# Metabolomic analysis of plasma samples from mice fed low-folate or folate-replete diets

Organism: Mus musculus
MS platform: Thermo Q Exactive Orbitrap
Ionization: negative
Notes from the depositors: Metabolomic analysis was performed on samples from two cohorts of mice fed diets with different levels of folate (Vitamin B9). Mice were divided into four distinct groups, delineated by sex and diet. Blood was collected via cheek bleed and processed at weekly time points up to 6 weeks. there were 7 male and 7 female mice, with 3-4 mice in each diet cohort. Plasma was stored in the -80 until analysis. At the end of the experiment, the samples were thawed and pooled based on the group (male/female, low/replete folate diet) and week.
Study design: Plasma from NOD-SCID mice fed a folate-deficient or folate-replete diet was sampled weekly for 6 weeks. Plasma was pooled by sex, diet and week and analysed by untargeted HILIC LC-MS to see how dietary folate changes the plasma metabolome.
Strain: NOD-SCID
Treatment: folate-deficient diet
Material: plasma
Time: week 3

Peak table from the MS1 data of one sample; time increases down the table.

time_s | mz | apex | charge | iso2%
496 | 260.114 | 3.2e4 | - | -
496 | 156.955 | 3.2e4 | - | -
497 | 167.013 | 1.3e5 | - | -
497 | 264.920 | 8.9e4 | - | -
497 | 188.940 | 5.7e4 | - | -
497 | 329.125 | 5.4e4 | - | -
497 | 888.522 | 4.9e4 | - | -
497 | 396.972 | 4.3e4 | - | -
497 | 167.011 | 4.2e4 | - | -
497 | 213.041 | 3.7e4 | - | -
498 | 154.015 | 7.8e4 | - | -
498 | 359.099 | 7.8e4 | - | -
498 | 201.052 | 5.2e4 | - | -
498 | 166.963 | 3.9e4 | - | -
498 | 159.030 | 3.2e4 | - | -
498 | 214.073 | 3.1e4 | - | -
498 | 398.971 | 3.1e4 | - | -
499 | 245.115 | 3.0e5 | 1 | -
499 | 166.014 | 2.2e5 | - | -
499 | 358.199 | 2.0e5 | 1 | -
499 | 195.051 | 1.9e5 | - | -
499 | 338.052 | 1.3e5 | - | -
499 | 887.924 | 1.2e5 | - | -
499 | 124.015 | 1.0e5 | - | -
499 | 229.072 | 7.8e4 | - | -
499 | 807.565 | 6.9e4 | - | -
499 | 152.996 | 6.2e4 | - | -
499 | 378.110 | 5.7e4 | - | -
499 | 359.049 | 5.2e4 | - | -
499 | 228.932 | 5.0e4 | - | -
499 | 287.125 | 4.0e4 | - | -
499 | 987.247 | 3.4e4 | - | -
499 | 185.046 | 3.2e4 | - | -
500 | 168.019 | 3.1e5 | - | -
500 | 357.032 | 1.5e5 | - | -
500 | 211.002 | 1.2e5 | - | -
500 | 807.383 | 6.5e4 | - | -
500 | 739.766 | 6.1e4 | 3 | -
500 | 241.036 | 5.6e4 | - | -
500 | 184.062 | 5.3e4 | - | -
500 | 204.977 | 3.6e4 | - | -
501 | 331.054 | 2.8e5 | 1 | -
501 | 182.032 | 1.4e5 | - | -
501 | 249.782 | 9.9e4 | - | -
501 | 251.781 | 5.6e4 | - | -
501 | 247.784 | 5.6e4 | - | -
501 | 739.850 | 5.1e4 | - | -
501 | 375.080 | 3.6e4 | - | -
501 | 178.073 | 3.6e4 | - | -
501 | 341.148 | 3.4e4 | - | -
503 | 167.852 | 3.3e5 | - | -
503 | 333.070 | 2.4e5 | - | -
503 | 888.023 | 2.2e5 | - | -
503 | 171.848 | 1.6e5 | - | -
503 | 347.048 | 9.4e4 | - | -
503 | 888.222 | 9.0e4 | - | -
503 | 888.123 | 9.0e4 | - | -
503 | 362.987 | 7.4e4 | - | -
503 | 258.783 | 7.4e4 | - | -
503 | 175.025 | 6.8e4 | - | -
503 | 110.025 | 6.5e4 | - | -
503 | 806.927 | 5.5e4 | - | -
503 | 346.993 | 5.2e4 | - | -
503 | 365.003 | 4.2e4 | - | -
503 | 233.103 | 4.0e4 | - | -
503 | 260.781 | 3.9e4 | - | -
504 | 224.763 | 3.0e5 | - | -
504 | 207.051 | 2.3e5 | - | -
504 | 220.767 | 1.5e5 | - | -
504 | 807.292 | 1.4e5 | - | -
504 | 267.748 | 1.4e5 | - | -
504 | 269.015 | 1.0e5 | - | -
504 | 353.091 | 9.5e4 | - | -
504 | 269.746 | 9.5e4 | - | -
504 | 325.041 | 8.7e4 | - | -
504 | 135.024 | 7.7e4 | - | -
504 | 226.761 | 7.2e4 | - | -
504 | 265.750 | 7.0e4 | - | -
504 | 386.973 | 7.0e4 | - | -
504 | 413.072 | 5.6e4 | - | -
504 | 887.621 | 4.9e4 | - | -
504 | 327.058 | 4.6e4 | - | -
504 | 184.962 | 3.1e4 | - | -
505 | 322.084 | 2.5e5 | 1 | 42
505 | 334.992 | 2.4e5 | 1 | 10
505 | 270.946 | 2.4e5 | - | -
505 | 191.057 | 2.0e5 | - | -
505 | 807.110 | 1.0e5 | - | -
505 | 346.081 | 7.8e4 | - | -
505 | 308.996 | 7.6e4 | - | -
505 | 807.474 | 5.7e4 | - | -
505 | 332.126 | 5.3e4 | - | -
505 | 308.068 | 4.9e4 | - | -
505 | 354.656 | 4.0e4 | - | -
505 | 353.037 | 3.5e4 | - | -
505 | 104.072 | 3.5e4 | - | -
505 | 307.708 | 3.2e4 | - | -
506 | 181.072 | 3.5e5 | - | -
506 | 325.095 | 3.1e5 | 1 | -
506 | 272.944 | 2.6e5 | - | -
506 | 337.064 | 2.4e5 | - | -
506 | 309.064 | 1.7e5 | - | -
506 | 127.898 | 1.5e5 | - | -
506 | 238.008 | 1.5e5 | - | -
506 | 179.019 | 1.3e5 | - | -
506 | 315.057 | 1.1e5 | - | -
506 | 246.948 | 9.8e4 | - | -
506 | 315.985 | 9.6e4 | - | -
506 | 394.959 | 8.9e4 | - | -
506 | 307.049 | 7.6e4 | - | -
506 | 333.996 | 6.4e4 | - | -
506 | 352.656 | 5.9e4 | - | -
506 | 306.707 | 5.6e4 | - | -
506 | 308.707 | 5.2e4 | - | -
506 | 227.794 | 5.1e4 | - | -
506 | 157.012 | 4.8e4 | - | -
506 | 299.013 | 4.5e4 | - | -
506 | 346.119 | 4.4e4 | - | -
506 | 216.998 | 4.4e4 | - | -
506 | 304.708 | 4.3e4 | - | -
506 | 548.151 | 4.1e4 | - | -
506 | 284.983 | 3.5e4 | - | -
506 | 381.027 | 3.3e4 | - | -
507 | 278.057 | 2.7e5 | - | -
507 | 258.733 | 2.5e5 | - | -
507 | 97.004 | 2.3e5 | - | -
507 | 368.126 | 2.0e5 | - | -
507 | 293.049 | 1.2e5 | - | -
507 | 259.732 | 1.2e5 | - | -
507 | 257.734 | 1.0e5 | - | -
507 | 140.920 | 1.0e5 | - | -
507 | 142.918 | 1.0e5 | - | -
507 | 256.736 | 9.0e4 | - | -
507 | 887.822 | 8.8e4 | 2 | -
507 | 248.946 | 8.7e4 | - | -
507 | 182.811 | 8.5e4 | - | -
507 | 324.099 | 7.5e4 | - | -
507 | 304.681 | 6.8e4 | - | -
507 | 258.945 | 6.0e4 | - | -
507 | 260.998 | 5.5e4 | - | -
507 | 350.657 | 4.3e4 | - | -
507 | 194.997 | 3.7e4 | - | -
507 | 240.004 | 3.5e4 | - | -
507 | 310.706 | 3.4e4 | - | -
509 | 218.779 | 3.3e5 | - | -
509 | 213.784 | 3.2e5 | - | -
509 | 260.731 | 2.6e5 | - | -
509 | 215.782 | 2.1e5 | - | -
509 | 346.163 | 2.0e5 | - | -
509 | 262.729 | 1.6e5 | - | -
509 | 211.787 | 1.6e5 | - | -
509 | 257.820 | 1.3e5 | - | -
509 | 220.776 | 1.0e5 | - | -
509 | 986.915 | 9.7e4 | - | -
509 | 255.823 | 9.4e4 | - | -
509 | 217.780 | 8.2e4 | - | -
509 | 887.721 | 8.2e4 | - | -
509 | 740.016 | 6.1e4 | - | -
509 | 262.996 | 5.2e4 | - | -
509 | 302.683 | 5.2e4 | - | -
509 | 264.727 | 4.9e4 | - | -
509 | 238.936 | 4.3e4 | - | -
509 | 236.938 | 3.9e4 | - | -
510 | 214.996 | 2.4e5 | - | -
510 | 238.961 | 1.2e5 | - | -
510 | 236.963 | 1.2e5 | - | -
510 | 192.989 | 1.2e5 | - | -
510 | 739.766 | 1.0e5 | - | -
510 | 986.804 | 9.9e4 | - | -
510 | 807.019 | 8.3e4 | - | -
510 | 216.993 | 7.7e4 | - | -
510 | 158.034 | 3.4e4 | - | -
511 | 330.862 | 2.5e5 | 1 | 109
511 | 173.829 | 1.5e5 | - | -
511 | 344.147 | 1.2e5 | - | -
511 | 288.993 | 5.0e4 | - | -
511 | 264.758 | 4.0e4 | - | -
511 | 410.837 | 3.5e4 | - | -
512 | 228.088 | 2.4e5 | - | -
512 | 807.201 | 9.0e4 | - | -
512 | 253.884 | 7.3e4 | - | -
512 | 255.882 | 7.1e4 | - | -
512 | 208.986 | 5.7e4 | - | -
512 | 292.005 | 5.4e4 | - | -
512 | 347.166 | 4.9e4 | - | -
512 | 256.879 | 4.7e4 | - | -
512 | 290.007 | 4.7e4 | - | -
512 | 290.991 | 4.4e4 | - | -
512 | 246.099 | 4.1e4 | - | -
512 | 260.759 | 3.5e4 | - | -
513 | 193.014 | 1.8e5 | - | -
513 | 138.876 | 1.7e5 | - | -
513 | 232.083 | 1.4e5 | - | -
513 | 142.999 | 1.4e5 | - | -
513 | 239.116 | 1.3e5 | - | -
513 | 273.110 | 1.2e5 | - | -
513 | 301.105 | 1.1e5 | - | -
513 | 149.046 | 8.9e4 | - | -
513 | 152.872 | 8.5e4 | - | -
513 | 203.057 | 7.5e4 | - | -
513 | 195.011 | 7.2e4 | - | -
513 | 140.873 | 6.0e4 | - | -
513 | 182.825 | 5.9e4 | - | -
513 | 376.867 | 4.5e4 | - | -
513 | 229.120 | 3.8e4 | - | -
514 | 650.142 | 3.5e5 | 1 | 44
514 | 114.031 | 2.2e5 | - | -
514 | 268.902 | 2.0e5 | - | -
514 | 217.049 | 1.8e5 | - | -
514 | 203.093 | 1.2e5 | - | -
514 | 987.026 | 9.1e4 | - | -
514 | 177.041 | 8.9e4 | - | -
514 | 417.181 | 6.3e4 | - | -
514 | 285.046 | 6.1e4 | - | -
514 | 247.041 | 5.6e4 | - | -
514 | 213.077 | 5.3e4 | - | -
514 | 374.869 | 5.1e4 | - | -
514 | 288.109 | 4.7e4 | - | -
514 | 221.155 | 4.1e4 | - | -
514 | 257.067 | 3.4e4 | - | -
514 | 219.051 | 3.2e4 | - | -
516 | 276.932 | 2.6e5 | - | -
516 | 311.126 | 1.3e5 | - | -
516 | 262.094 | 1.2e5 | - | -
516 | 257.925 | 1.2e5 | - | -
516 | 842.307 | 9.1e4 | 1 | -
516 | 259.921 | 8.7e4 | - | -
516 | 219.046 | 7.1e4 | - | -
516 | 329.153 | 6.9e4 | - | -
516 | 420.647 | 6.5e4 | - | -
516 | 189.077 | 5.4e4 | - | -
516 | 275.936 | 5.3e4 | - | -
516 | 807.383 | 5.1e4 | - | -
516 | 260.918 | 3.9e4 | - | -
516 | 995.685 | 3.6e4 | - | -
517 | 311.913 | 1.9e5 | - | -
517 | 329.923 | 1.5e5 | - | -
517 | 268.801 | 1.2e5 | - | -
517 | 270.798 | 9.1e4 | - | -
517 | 212.929 | 9.0e4 | - | -
517 | 270.899 | 8.2e4 | - | -
517 | 363.972 | 6.9e4 | - | -
517 | 222.062 | 4.4e4 | - | -
517 | 991.135 | 4.3e4 | - | -
517 | 226.013 | 4.2e4 | - | -
517 | 244.083 | 3.9e4 | - | -
517 | 269.901 | 3.7e4 | - | -
518 | 336.899 | 2.7e5 | 1 | 16
518 | 287.912 | 1.9e5 | - | -
518 | 234.922 | 1.4e5 | - | -
518 | 364.890 | 1.3e5 | - | -
518 | 994.795 | 1.0e5 | - | -
518 | 306.014 | 9.8e4 | - | -
518 | 289.909 | 9.0e4 | - | -
518 | 292.892 | 8.2e4 | - | -
518 | 335.903 | 6.4e4 | - | -
518 | 361.975 | 6.1e4 | - | -
518 | 266.804 | 6.0e4 | - | -
518 | 145.062 | 5.7e4 | - | -
518 | 161.843 | 4.9e4 | - | -
518 | 290.906 | 4.8e4 | - | -
518 | 377.087 | 4.4e4 | - | -
519 | 198.955 | 3.1e5 | - | -
519 | 233.925 | 2.0e5 | 1 | -
519 | 152.884 | 1.2e5 | - | -
519 | 150.887 | 1.0e5 | - | -
519 | 310.903 | 9.2e4 | - | -
519 | 364.955 | 9.1e4 | - | -
519 | 794.550 | 8.7e4 | - | -
519 | 197.958 | 8.5e4 | - | -
519 | 362.957 | 8.4e4 | - | -
519 | 148.864 | 7.9e4 | - | -
519 | 319.062 | 7.0e4 | - | -
519 | 252.942 | 6.4e4 | - | -
519 | 991.020 | 5.7e4 | - | -
519 | 277.932 | 5.7e4 | - | -
519 | 822.568 | 5.1e4 | - | -
519 | 463.985 | 5.1e4 | - | -
519 | 208.846 | 4.6e4 | - | -
519 | 162.843 | 4.5e4 | - | -
519 | 368.994 | 4.4e4 | - | -
519 | 320.093 | 4.2e4 | - | -
520 | 438.985 | 2.4e5 | 1 | -
520 | 146.867 | 2.4e5 | - | -
520 | 792.537 | 1.4e5 | 1 | -
520 | 396.985 | 1.2e5 | - | -
520 | 464.982 | 1.1e5 | - | -
520 | 244.131 | 1.0e5 | - | -
520 | 304.016 | 1.0e5 | - | -
520 | 387.004 | 9.7e4 | - | -
520 | 990.801 | 8.3e4 | - | -
520 | 995.129 | 7.8e4 | - | -
520 | 172.073 | 5.9e4 | - | -
520 | 816.536 | 5.8e4 | - | -
520 | 236.078 | 4.7e4 | - | -
520 | 342.132 | 4.6e4 | - | -
520 | 411.115 | 4.6e4 | - | -
520 | 284.126 | 4.5e4 | - | -
520 | 199.954 | 4.1e4 | - | -
520 | 868.575 | 3.5e4 | - | -
520 | 419.934 | 3.5e4 | - | -
520 | 266.999 | 3.3e4 | - | -
521 | 132.887 | 2.5e5 | - | -
521 | 144.870 | 2.2e5 | - | -
521 | 96.922 | 1.9e5 | - | -
521 | 189.088 | 1.9e5 | - | -
521 | 549.057 | 1.8e5 | 1 | -
521 | 275.054 | 1.1e5 | - | -
521 | 406.903 | 9.5e4 | - | -
521 | 986.690 | 8.7e4 | - | -
521 | 110.899 | 8.0e4 | - | -
521 | 437.989 | 6.4e4 | - | -
521 | 346.892 | 6.0e4 | - | -
521 | 421.931 | 5.9e4 | - | -
521 | 284.775 | 5.5e4 | - | -
521 | 159.845 | 5.4e4 | - | -
521 | 398.982 | 5.3e4 | - | -
521 | 134.884 | 4.9e4 | - | -
521 | 323.001 | 4.7e4 | - | -
521 | 370.989 | 4.4e4 | - | -
521 | 102.020 | 4.3e4 | - | -
523 | 506.060 | 2.7e5 | - | -
523 | 317.065 | 2.6e5 | - | -
523 | 71.014 | 2.5e5 | - | -
523 | 160.062 | 1.7e5 | - | -
523 | 265.020 | 1.4e5 | - | -
523 | 285.115 | 9.9e4 | - | -
523 | 548.060 | 7.4e4 | - | -
523 | 378.074 | 7.2e4 | - | -
523 | 990.577 | 6.6e4 | - | -
523 | 105.019 | 6.4e4 | - | -
523 | 241.029 | 5.7e4 | - | -
523 | 206.104 | 5.3e4 | - | -
523 | 262.784 | 4.5e4 | - | -
523 | 187.042 | 3.4e4 | - | -
524 | 117.020 | 1.4e5 | - | -
524 | 187.109 | 1.1e5 | - | -
524 | 215.119 | 1.0e5 | - | -
524 | 986.578 | 9.0e4 | - | -
524 | 116.036 | 9.0e4 | - | -
524 | 659.131 | 8.5e4 | - | -
524 | 88.004 | 7.8e4 | - | -
524 | 402.087 | 4.6e4 | - | -
524 | 796.550 | 3.8e4 | - | -
525 | 403.083 | 1.8e5 | - | -
525 | 108.902 | 1.0e5 | - | -
525 | 303.120 | 9.8e4 | - | -
525 | 290.089 | 9.3e4 | - | -
525 | 256.990 | 4.9e4 | - | -
525 | 112.041 | 3.3e4 | - | -
526 | 425.065 | 3.3e5 | 1 | 22
526 | 160.842 | 2.5e5 | - | -
526 | 138.860 | 2.5e5 | - | -
526 | 217.019 | 2.2e5 | - | -
526 | 217.022 | 1.8e5 | - | -
526 | 483.023 | 1.1e5 | - | -
526 | 216.945 | 9.2e4 | - | -
526 | 83.014 | 9.0e4 | - | -
526 | 405.080 | 8.0e4 | - | -
526 | 154.869 | 6.9e4 | - | -
526 | 742.844 | 6.6e4 | - | -
526 | 144.067 | 6.1e4 | - | -
526 | 216.088 | 4.8e4 | - | -
526 | 272.795 | 4.7e4 | - | -
526 | 154.881 | 4.4e4 | - | -
526 | 77.970 | 4.1e4 | - | -
526 | 202.073 | 3.7e4 | - | -
526 | 111.020 | 3.2e4 | - | -
527 | 134.895 | 3.2e5 | - | -
527 | 379.070 | 2.4e5 | - | -
527 | 176.827 | 2.4e5 | - | -
527 | 162.839 | 2.4e5 | - | -
527 | 136.892 | 1.5e5 | - | -
527 | 308.099 | 1.5e5 | - | -
527 | 351.075 | 1.2e5 | - | -
527 | 233.044 | 9.7e4 | - | -
527 | 424.068 | 8.6e4 | - | -
527 | 217.016 | 7.6e4 | - | -
527 | 164.837 | 6.8e4 | - | -
527 | 217.114 | 6.3e4 | - | -
527 | 82.954 | 6.2e4 | - | -
527 | 122.025 | 5.8e4 | - | -
527 | 284.268 | 5.7e4 | - | -
527 | 210.843 | 5.4e4 | - | -
527 | 137.105 | 4.7e4 | - | -
527 | 217.119 | 4.4e4 | - | -
527 | 137.025 | 4.4e4 | - | -
527 | 485.020 | 4.2e4 | - | -
527 | 141.092 | 3.8e4 | - | -
528 | 195.811 | 3.5e5 | - | -
528 | 214.948 | 1.8e5 | - | -
528 | 275.000 | 1.7e5 | - | -
528 | 260.981 | 1.3e5 | - | -
528 | 276.997 | 1.1e5 | - | -
528 | 173.832 | 9.8e4 | - | -
528 | 220.808 | 8.8e4 | - | -
528 | 211.974 | 8.1e4 | - | -
528 | 218.807 | 7.5e4 | - | -
528 | 125.036 | 5.7e4 | - | -
528 | 175.829 | 5.2e4 | - | -
